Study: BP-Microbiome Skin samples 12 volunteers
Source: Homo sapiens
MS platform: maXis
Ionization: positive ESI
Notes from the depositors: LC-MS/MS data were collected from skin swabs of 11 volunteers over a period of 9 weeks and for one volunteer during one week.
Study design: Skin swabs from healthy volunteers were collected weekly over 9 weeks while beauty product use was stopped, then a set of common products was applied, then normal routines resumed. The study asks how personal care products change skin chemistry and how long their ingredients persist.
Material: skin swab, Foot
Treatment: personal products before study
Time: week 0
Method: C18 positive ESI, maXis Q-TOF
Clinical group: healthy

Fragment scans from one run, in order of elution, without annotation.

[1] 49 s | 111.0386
m/z (Th):
99.012 87.003 108.019 88.022 86.938 97.025 106.033 96.006 90.989 109.038
I:
1.00 0.44 0.42 0.36 0.29 0.28 0.27 0.19 0.12 0.10

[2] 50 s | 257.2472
m/z (Th):
257.250 125.094 240.147 89.062 88.026 203.039 225.042 239.157 103.071 197.866
I:
1.00 0.46 0.39 0.39 0.37 0.37 0.35 0.29 0.28 0.28

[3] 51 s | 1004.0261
m/z (Th):
943.988 944.995 795.766 829.877 865.470 891.791 897.886 693.906 811.687 280.948
I:
1.00 0.47 0.26 0.25 0.25 0.25 0.25 0.24 0.22 0.22

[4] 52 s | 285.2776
m/z (Th):
103.073 115.079 125.103 219.200 93.070 225.227 145.118 122.077 279.042 191.003
I:
1.00 0.59 0.58 0.56 0.51 0.50 0.47 0.45 0.44 0.41

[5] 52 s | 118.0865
m/z (Th):
118.087 117.972 117.093 116.966 118.063
I:
1.00 0.48 0.44 0.28 0.16

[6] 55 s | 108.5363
m/z (Th):
89.963 97.029 90.948 98.853
I:
1.00 0.84 0.80 0.41

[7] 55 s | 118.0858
m/z (Th):
118.086 118.030 118.050 116.963 118.102 117.054
I:
1.00 0.36 0.36 0.30 0.23 0.21

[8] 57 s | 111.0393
m/z (Th):
97.028 79.017 99.012 87.005 88.023 111.036 87.082 96.011 99.128 81.939
I:
1.00 0.57 0.55 0.49 0.38 0.30 0.30 0.26 0.13 0.11

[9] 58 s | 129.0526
m/z (Th):
129.052 111.046 87.042 98.013 83.082 111.972
I:
1.00 0.65 0.53 0.53 0.44 0.39

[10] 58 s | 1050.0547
m/z (Th):
129.051 130.055 814.816 737.363 663.835 341.207 1005.948 487.707 889.897 943.745
I:
1.00 0.26 0.26 0.23 0.21 0.21 0.20 0.19 0.18 0.18

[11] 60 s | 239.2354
m/z (Th):
223.111 210.024 179.037 192.095 224.118 157.052 157.084 187.002 109.103 213.013
I:
1.00 0.52 0.50 0.50 0.48 0.43 0.43 0.39 0.35 0.29

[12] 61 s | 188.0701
m/z (Th):
188.068 146.060 98.995 144.087 87.047 143.073 144.986 148.064 143.992 129.926
I:
1.00 0.83 0.50 0.46 0.45 0.45 0.45 0.40 0.36 0.34

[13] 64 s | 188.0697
m/z (Th):
188.073 144.087 146.061 166.033 169.949 123.945 128.014 168.984 130.084 141.953
I:
1.00 0.62 0.55 0.48 0.47 0.42 0.42 0.42 0.40 0.40

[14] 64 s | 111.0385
m/z (Th):
99.014 97.031 87.004 96.008 91.025
I:
1.00 0.64 0.61 0.58 0.48

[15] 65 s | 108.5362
m/z (Th):
87.003 90.946 96.008 86.004
I:
1.00 0.98 0.97 0.87

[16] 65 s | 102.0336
m/z (Th):
88.022 91.031 79.017
I:
1.00 0.76 0.70

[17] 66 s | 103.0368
m/z (Th):
88.021 84.958 79.014 103.039 89.007
I:
1.00 0.49 0.48 0.42 0.18

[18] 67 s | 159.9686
m/z (Th):
141.959 159.967 97.967 95.083 130.966 147.054 113.966 100.999 127.038 142.978
I:
1.00 0.82 0.33 0.30 0.30 0.29 0.29 0.28 0.28 0.27

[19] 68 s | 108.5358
m/z (Th):
78.000 86.999 90.948 90.987 86.004
I:
1.00 0.93 0.83 0.56 0.26

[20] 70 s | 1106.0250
m/z (Th):
943.981 944.985 773.000 782.897 903.158 1050.585 185.104 570.808 129.053 899.744
I:
1.00 0.81 0.29 0.28 0.28 0.27 0.26 0.26 0.25 0.25

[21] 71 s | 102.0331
m/z (Th):
88.023 97.027 79.016
I:
1.00 0.96 0.66

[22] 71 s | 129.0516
m/z (Th):
111.044 129.055 117.043 101.057
I:
1.00 0.82 0.70 0.08

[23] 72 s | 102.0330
m/z (Th):
88.022 97.028 100.048 89.022 79.018 90.017
I:
1.00 0.76 0.42 0.40 0.37 0.34

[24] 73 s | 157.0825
m/z (Th):
157.082 126.023 102.087 124.996 139.963
I:
1.00 0.63 0.32 0.26 0.17

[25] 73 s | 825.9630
m/z (Th):
825.969 744.018 581.946 638.393 335.907 767.330 247.851 693.942 706.884 311.168
I:
1.00 0.45 0.42 0.39 0.37 0.34 0.33 0.33 0.32 0.31

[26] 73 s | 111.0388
m/z (Th):
99.039 79.016 87.008 88.020 99.012 100.032 74.976 111.038 90.004 98.032
I:
1.00 0.69 0.63 0.58 0.54 0.54 0.52 0.51 0.48 0.44

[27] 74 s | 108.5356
m/z (Th):
87.005 91.027 96.010 97.987 86.004 106.029 89.959
I:
1.00 0.90 0.84 0.82 0.81 0.79 0.68

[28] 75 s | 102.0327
m/z (Th):
79.017 88.023 97.028 89.019 91.024 102.031 90.019 85.034
I:
1.00 0.94 0.53 0.46 0.31 0.17 0.16 0.15

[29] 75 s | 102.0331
m/z (Th):
97.027 88.023 79.017 90.015
I:
1.00 0.87 0.80 0.30

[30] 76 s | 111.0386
m/z (Th):
96.009 97.028 99.015 88.021 79.014 86.999
I:
1.00 0.60 0.54 0.45 0.42 0.12

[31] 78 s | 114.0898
m/z (Th):
114.091 105.028 91.001 95.009
I:
1.00 0.31 0.18 0.16

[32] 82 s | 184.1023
m/z (Th):
159.969 141.959 97.971 113.964 160.969 142.966 161.968 144.002 123.048 126.056
I:
1.00 0.89 0.70 0.50 0.42 0.38 0.36 0.36 0.35 0.34

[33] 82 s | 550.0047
m/z (Th):
526.990 133.973 523.806 536.982 527.999 258.964 328.076 129.053 321.933 375.914
I:
1.00 0.34 0.33 0.29 0.28 0.27 0.27 0.26 0.23 0.23

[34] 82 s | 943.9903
m/z (Th):
943.984 940.884 811.659 608.814 314.882 749.048 313.800 923.037 452.771 685.095
I:
1.00 0.14 0.14 0.12 0.12 0.12 0.11 0.11 0.10 0.10

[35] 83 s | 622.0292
m/z (Th):
622.035 372.972 536.955 431.996 254.972 265.946 247.930 236.967 361.271 389.070
I:
1.00 0.44 0.41 0.31 0.31 0.28 0.28 0.26 0.26 0.25

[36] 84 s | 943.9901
m/z (Th):
943.991 851.080 921.992 249.048 878.066 708.715 773.765 498.101 644.884 745.109
I:
1.00 0.12 0.12 0.11 0.10 0.10 0.10 0.09 0.09 0.07

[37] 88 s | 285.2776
m/z (Th):
233.959 159.134 149.129 195.177 227.062 267.075 130.090 269.087 249.918 226.102
I:
1.00 0.94 0.71 0.71 0.71 0.71 0.69 0.68 0.62 0.60

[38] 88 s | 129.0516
m/z (Th):
110.020 94.026 109.856 97.989
I:
1.00 0.88 0.88 0.87

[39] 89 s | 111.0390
m/z (Th):
99.015 87.003 88.025 96.013 97.023 100.036 79.016 90.002 88.005
I:
1.00 0.71 0.60 0.55 0.54 0.50 0.50 0.46 0.38

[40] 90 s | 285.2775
m/z (Th):
285.275 103.081 125.098 187.168 245.986 280.851 255.000 83.082 191.061 251.905
I:
1.00 0.36 0.33 0.33 0.30 0.30 0.29 0.27 0.26 0.22

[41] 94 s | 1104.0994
m/z (Th):
183.097 943.992 944.989 183.127 475.449 566.485 1047.714 184.021 516.773 903.099
I:
1.00 0.41 0.19 0.17 0.17 0.17 0.16 0.15 0.14 0.14

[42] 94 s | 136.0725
m/z (Th):
136.071 99.951 80.947 119.037
I:
1.00 0.47 0.40 0.07

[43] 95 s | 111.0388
m/z (Th):
87.002 97.031 88.025 100.030 99.013 106.033 91.029 96.006 111.038 90.004
I:
1.00 0.99 0.95 0.88 0.80 0.58 0.44 0.37 0.37 0.37

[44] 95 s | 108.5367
m/z (Th):
87.002 96.009 97.960
I:
1.00 0.64 0.08

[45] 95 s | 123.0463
m/z (Th):
79.018 97.031 109.036 88.026 111.995 89.024 111.040 105.071 104.908 99.931
I:
1.00 0.36 0.31 0.30 0.29 0.23 0.22 0.21 0.18 0.16

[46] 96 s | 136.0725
m/z (Th):
136.076 118.965 117.086 99.951 101.101
I:
1.00 0.62 0.60 0.46 0.11

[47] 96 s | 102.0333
m/z (Th):
88.024 79.015 97.028 100.028 89.024
I:
1.00 0.81 0.52 0.50 0.41

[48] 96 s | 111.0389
m/z (Th):
99.011 87.005 100.037 111.040 106.874 79.017 88.022 97.012 96.006 94.024
I:
1.00 0.48 0.43 0.38 0.38 0.36 0.36 0.35 0.31 0.30

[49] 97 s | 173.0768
m/z (Th):
173.078 114.090 154.988 155.105 150.008 144.965 141.957 153.022
I:
1.00 0.72 0.48 0.45 0.40 0.36 0.33 0.32

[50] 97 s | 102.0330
m/z (Th):
97.027 86.062 88.023 79.017 91.026 84.964
I:
1.00 0.51 0.50 0.48 0.43 0.40

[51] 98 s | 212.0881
m/z (Th):
125.984 109.032 119.048 194.938 157.025 159.114 195.123 143.998 177.124 83.956
I:
1.00 0.55 0.49 0.45 0.43 0.38 0.37 0.36 0.36 0.35

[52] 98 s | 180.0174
m/z (Th):
180.017 162.008 139.987 157.975 88.951 141.957 158.969 111.970 139.961 163.038
I:
1.00 0.72 0.53 0.50 0.48 0.48 0.46 0.38 0.36 0.26

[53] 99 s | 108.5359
m/z (Th):
77.996 96.010 87.005 97.023 89.942 90.947 106.035 98.938 106.141
I:
1.00 0.95 0.91 0.88 0.83 0.76 0.41 0.34 0.34

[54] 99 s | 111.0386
m/z (Th):
87.005 88.024 97.031 100.028 99.013 108.013 105.006 108.953 88.042 89.885
I:
1.00 0.96 0.60 0.56 0.47 0.47 0.43 0.43 0.37 0.34

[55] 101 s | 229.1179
m/z (Th):
183.110 185.134 155.120 186.940 159.991 211.103 132.102 159.967 186.980 118.091
I:
1.00 0.49 0.48 0.43 0.40 0.39 0.35 0.34 0.34 0.32

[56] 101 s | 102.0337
m/z (Th):
99.025 88.039 88.024
I:
1.00 0.86 0.71

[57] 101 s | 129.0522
m/z (Th):
111.078 98.513 100.632
I:
1.00 0.82 0.41

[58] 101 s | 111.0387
m/z (Th):
79.018 96.008 99.011 97.023 88.022
I:
1.00 0.85 0.84 0.83 0.64

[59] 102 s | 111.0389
m/z (Th):
99.015 87.002 96.014 100.030 108.013 88.024 102.010 94.093 99.076 100.138
I:
1.00 0.51 0.37 0.26 0.23 0.21 0.19 0.09 0.08 0.06

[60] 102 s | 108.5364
m/z (Th):
98.005 78.003 96.004 99.961
I:
1.00 0.98 0.88 0.65

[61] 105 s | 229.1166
m/z (Th):
183.113 117.069 211.103 193.050 201.027 157.962 138.090 149.052 150.956 136.019
I:
1.00 0.50 0.50 0.47 0.43 0.41 0.37 0.36 0.35 0.34

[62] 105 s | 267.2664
m/z (Th):
95.089 194.955 230.916 208.994 97.102 239.040 137.129 234.007 222.965 267.264
I:
1.00 0.55 0.51 0.43 0.42 0.40 0.38 0.37 0.35 0.33

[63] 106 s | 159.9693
m/z (Th):
141.959 159.966 133.031 125.098 118.045 95.085 113.961 131.971 126.049 114.937
I:
1.00 0.63 0.62 0.62 0.56 0.54 0.54 0.54 0.52 0.46

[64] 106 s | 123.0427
m/z (Th):
88.024 97.031 82.027 79.018 100.032 111.042 102.033 101.031 123.046 111.021
I:
1.00 0.59 0.50 0.37 0.37 0.35 0.33 0.31 0.28 0.27

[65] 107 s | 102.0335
m/z (Th):
97.026 88.022 100.029 79.017 84.958 79.035
I:
1.00 0.55 0.53 0.45 0.45 0.10

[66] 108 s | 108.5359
m/z (Th):
96.008 87.003 88.003 99.074
I:
1.00 0.84 0.69 0.59

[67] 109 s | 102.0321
m/z (Th):
97.028 88.024 79.017
I:
1.00 0.96 0.48

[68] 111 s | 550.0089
m/z (Th):
526.987 442.897 254.917 292.058 247.929 525.979 338.916 253.064 151.981 229.914
I:
1.00 0.33 0.30 0.30 0.29 0.28 0.27 0.26 0.25 0.24

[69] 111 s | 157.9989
m/z (Th):
127.076 99.933 149.976 95.081 139.989 97.065 141.964 106.991 139.075 145.060
I:
1.00 0.87 0.87 0.84 0.73 0.70 0.63 0.61 0.30 0.29

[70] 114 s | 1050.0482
m/z (Th):
129.051 311.122 757.790 311.147 211.132 93.047 973.014 550.681 765.503 442.906
I:
1.00 0.80 0.45 0.42 0.41 0.39 0.37 0.36 0.36 0.34

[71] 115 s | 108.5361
m/z (Th):
87.005 96.008 97.025 90.946
I:
1.00 0.83 0.72 0.57

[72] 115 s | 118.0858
m/z (Th):
118.085 112.980 99.963
I:
1.00 0.42 0.35

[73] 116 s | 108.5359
m/z (Th):
87.003 96.010 90.948 98.013 97.027
I:
1.00 0.60 0.37 0.15 0.11

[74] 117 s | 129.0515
m/z (Th):
98.015 97.029 87.043 129.049 127.062
I:
1.00 0.70 0.69 0.67 0.32

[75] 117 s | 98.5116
m/z (Th):
88.024 98.512
I:
1.00 0.93

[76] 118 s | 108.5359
m/z (Th):
98.510 90.949 98.553
I:
1.00 0.31 0.09

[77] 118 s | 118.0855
m/z (Th):
118.084 107.517 107.537 83.308 98.505
I:
1.00 0.37 0.32 0.28 0.08

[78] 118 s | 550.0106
m/z (Th):
526.990 441.489 115.959 444.078 247.931 375.995 511.140 201.865 445.394 470.146
I:
1.00 0.39 0.37 0.37 0.35 0.34 0.33 0.32 0.32 0.32

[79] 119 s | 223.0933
m/z (Th):
141.964 157.972 178.022 104.055 220.031 164.041 205.084 97.968 163.035 197.020
I:
1.00 0.58 0.55 0.53 0.49 0.46 0.45 0.45 0.45 0.44

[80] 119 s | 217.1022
m/z (Th):
101.063 144.086 185.045 137.097 87.042 212.947 125.056 141.087 194.945 99.041
I:
1.00 1.00 0.94 0.79 0.78 0.76 0.75 0.69 0.69 0.68

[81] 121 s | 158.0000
m/z (Th):
139.073 139.052 113.056 128.952 141.085 140.076 123.083
I:
1.00 0.55 0.46 0.43 0.41 0.39 0.35

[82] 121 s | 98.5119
m/z (Th):
98.512 98.986 99.009 97.989
I:
1.00 0.64 0.55 0.17

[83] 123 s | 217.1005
m/z (Th):
217.103 144.080 183.097 194.939 158.084 109.103 201.112 176.933 124.080 175.957
I:
1.00 0.42 0.41 0.32 0.24 0.22 0.21 0.20 0.19 0.17

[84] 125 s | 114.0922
m/z (Th):
114.091 113.024 114.026 114.402
I:
1.00 0.39 0.24 0.09

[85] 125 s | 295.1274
m/z (Th):
166.082 120.080 204.001 83.085 225.042 267.082 266.936 121.067 189.148 176.097
I:
1.00 0.91 0.60 0.56 0.54 0.54 0.50 0.49 0.44 0.43

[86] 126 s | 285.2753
m/z (Th):
285.274 133.047 187.193 116.105 131.110 211.013 147.112 109.101 121.080 209.000
I:
1.00 0.48 0.46 0.44 0.43 0.43 0.40 0.40 0.39 0.39

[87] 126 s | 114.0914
m/z (Th):
114.093 82.978 108.937
I:
1.00 0.10 0.03

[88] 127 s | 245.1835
m/z (Th):
172.097 245.180 196.039 229.116 184.100 210.134 86.093 187.103 225.953 191.182
I:
1.00 0.97 0.89 0.76 0.74 0.73 0.64 0.57 0.57 0.56

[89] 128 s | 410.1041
m/z (Th):
410.105 130.112 264.121 340.018 399.122 210.113 294.096 151.042 347.193 393.297
I:
1.00 0.72 0.49 0.45 0.43 0.42 0.42 0.41 0.37 0.35

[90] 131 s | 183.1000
m/z (Th):
159.970 177.977 141.959 183.099 165.091 97.967 125.056 88.933 163.062 113.963
I:
1.00 0.63 0.60 0.52 0.47 0.36 0.25 0.24 0.23 0.22

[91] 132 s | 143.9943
m/z (Th):
121.968 102.031 124.027 103.951 120.058 125.092 102.013 131.976 108.989
I:
1.00 0.60 0.54 0.52 0.51 0.47 0.45 0.38 0.21

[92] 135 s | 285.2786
m/z (Th):
285.275 221.070 95.085 226.117 121.097 185.085 126.054 200.937 115.073 244.228
I:
1.00 0.38 0.37 0.36 0.35 0.34 0.33 0.33 0.31 0.31

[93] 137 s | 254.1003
m/z (Th):
254.098 172.094 116.977 170.980 133.086 168.992 237.187 173.099 252.183 195.102
I:
1.00 0.82 0.51 0.35 0.34 0.33 0.31 0.31 0.31 0.27

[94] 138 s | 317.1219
m/z (Th):
194.050 209.085 220.075 183.063 184.075 274.080 151.076 253.112 133.989 163.070
I:
1.00 0.65 0.64 0.61 0.54 0.54 0.51 0.50 0.50 0.49

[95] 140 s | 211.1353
m/z (Th):
211.135 193.146 170.954 99.047 119.054 75.886 154.097 175.093 196.131 123.076
I:
1.00 0.54 0.50 0.48 0.47 0.46 0.46 0.45 0.38 0.37

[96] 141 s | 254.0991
m/z (Th):
172.098 254.102 87.044 184.075 172.073 239.144 163.040 213.928 216.056 237.019
I:
1.00 0.71 0.63 0.40 0.36 0.30 0.29 0.29 0.28 0.27

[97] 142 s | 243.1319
m/z (Th):
243.129 197.127 156.077 197.152 226.162 179.056 123.046 171.123 165.133 225.185
I:
1.00 0.68 0.44 0.34 0.34 0.34 0.32 0.31 0.31 0.30

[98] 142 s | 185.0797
m/z (Th):
153.055 185.078 133.970 125.066 132.967 114.054 149.096 167.100 164.118 160.970
I:
1.00 0.76 0.38 0.34 0.33 0.30 0.28 0.28 0.27 0.26

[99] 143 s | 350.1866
m/z (Th):
350.185 209.077 187.087 292.224 315.217 223.028 285.115 286.103 247.085 101.057
I:
1.00 0.52 0.52 0.51 0.51 0.48 0.48 0.47 0.46 0.44

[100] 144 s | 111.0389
m/z (Th):
99.011 87.003 77.998 90.007 96.013 100.009 97.027 88.022 101.031 101.045
I:
1.00 0.37 0.35 0.34 0.34 0.34 0.32 0.31 0.30 0.17
